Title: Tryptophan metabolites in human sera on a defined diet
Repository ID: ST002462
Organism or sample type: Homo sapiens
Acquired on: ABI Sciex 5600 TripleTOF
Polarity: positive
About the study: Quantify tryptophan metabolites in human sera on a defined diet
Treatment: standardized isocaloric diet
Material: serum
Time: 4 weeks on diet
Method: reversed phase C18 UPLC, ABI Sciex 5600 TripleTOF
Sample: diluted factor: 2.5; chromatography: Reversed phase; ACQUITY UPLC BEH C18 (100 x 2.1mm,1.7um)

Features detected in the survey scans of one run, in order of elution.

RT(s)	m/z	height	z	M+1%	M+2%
787	387.303	2.9e2	-	-	-
787	198.207	2.8e2	-	-	-
787	372.393	2.8e2	-	-	-
787	123.093	2.7e2	-	-	-
787	169.102	1.8e2	-	-	-
787	199.116	1.8e2	-	-	-
787	436.337	1.7e2	-	-	-
787	247.197	1.5e2	-	-	-
787	151.127	1.5e2	-	-	-
787	164.159	1.2e2	-	-	-
789	353.239	4.2e2	-	-	-
789	153.142	3.1e2	-	-	-
791	435.256	6.9e2	-	-	-
791	492.372	5.3e2	-	-	-
791	447.369	4.2e2	-	-	-
791	309.206	3.6e2	-	-	-
791	279.128	3.4e2	-	-	-
791	111.126	3.0e2	-	-	-
791	307.190	2.9e2	-	-	-
791	362.311	2.5e2	-	-	-
791	191.200	1.6e2	-	-	-
791	321.280	1.4e2	-	-	-
794	381.283	8.6e2	-	-	-
794	219.199	8.3e2	-	-	-
794	237.174	5.2e2	-	-	-
794	423.290	4.9e2	-	-	-
794	282.276	4.7e2	-	-	-
794	253.173	4.1e2	-	-	-
794	265.175	3.9e2	-	-	-
794	199.192	3.7e2	-	-	-
794	311.182	3.3e2	-	-	-
794	297.280	3.2e2	-	-	-
794	425.819	3.1e2	-	-	-
794	336.171	2.9e2	-	-	-
794	395.256	2.5e2	-	-	-
794	392.307	2.2e2	-	-	-
794	379.260	1.7e2	-	-	-
794	137.146	1.6e2	-	-	-
794	435.293	1.6e2	-	-	-
794	479.323	1.5e2	-	-	-
794	123.128	1.2e2	-	-	-
794	253.137	1.1e2	-	-	-
796	309.241	7.9e2	-	-	-
796	439.286	7.1e2	-	-	-
796	383.342	6.4e2	-	-	-
796	359.266	6.4e2	-	-	-
796	351.221	5.0e2	-	-	-
796	393.270	2.6e2	-	-	-
796	259.196	2.6e2	-	-	-
796	163.165	2.6e2	-	-	-
796	267.227	2.5e2	-	-	-
796	401.304	2.2e2	-	-	-
796	419.297	2.2e2	-	-	-
796	269.244	2.1e2	-	-	-
798	405.257	1.0e3	-	-	-
798	332.251	3.8e2	-	-	-
798	493.375	2.6e2	-	-	-
800	401.269	1.1e3	-	-	-
800	221.178	9.6e2	-	-	-
800	243.239	8.8e2	-	-	-
800	153.107	3.4e2	-	-	-
803	470.429	4.7e2	-	-	-
803	281.245	1.5e2	-	-	-
805	473.882	1.1e3	-	-	-
805	483.356	1.1e3	-	-	-
805	476.861	9.5e2	-	-	-
805	281.206	9.3e2	-	-	-
805	352.364	8.4e2	-	-	-
805	495.898	8.4e2	-	-	-
805	295.280	7.4e2	-	-	-
805	303.269	7.3e2	-	-	-
805	172.151	6.0e2	-	-	-
805	285.240	4.7e2	-	-	-
805	212.189	4.4e2	-	-	-
805	307.225	4.2e2	-	-	-
805	297.240	3.9e2	-	-	-
805	323.260	3.6e2	-	-	-
805	251.229	3.6e2	-	-	-
805	298.311	3.5e2	-	-	-
805	481.378	3.3e2	-	-	-
805	484.366	3.2e2	-	-	-
805	293.174	3.1e2	-	-	-
805	377.279	2.7e2	-	-	-
805	396.322	2.6e2	-	-	-
805	414.283	1.9e2	-	-	-
805	323.184	1.7e2	-	-	-
805	303.191	1.5e2	-	-	-
807	310.238	8.3e2	-	-	-
807	399.316	6.4e2	-	-	-
807	194.136	5.4e2	-	-	-
807	155.122	5.3e2	-	-	-
807	414.243	4.5e2	-	-	-
807	165.130	4.0e2	-	-	-
807	170.135	3.3e2	-	-	-
807	109.111	3.1e2	-	-	-
807	210.134	3.0e2	-	-	-
807	305.246	2.8e2	-	-	-
807	188.149	2.5e2	-	-	-
807	297.207	1.7e2	-	-	-
807	479.362	1.4e2	-	-	-
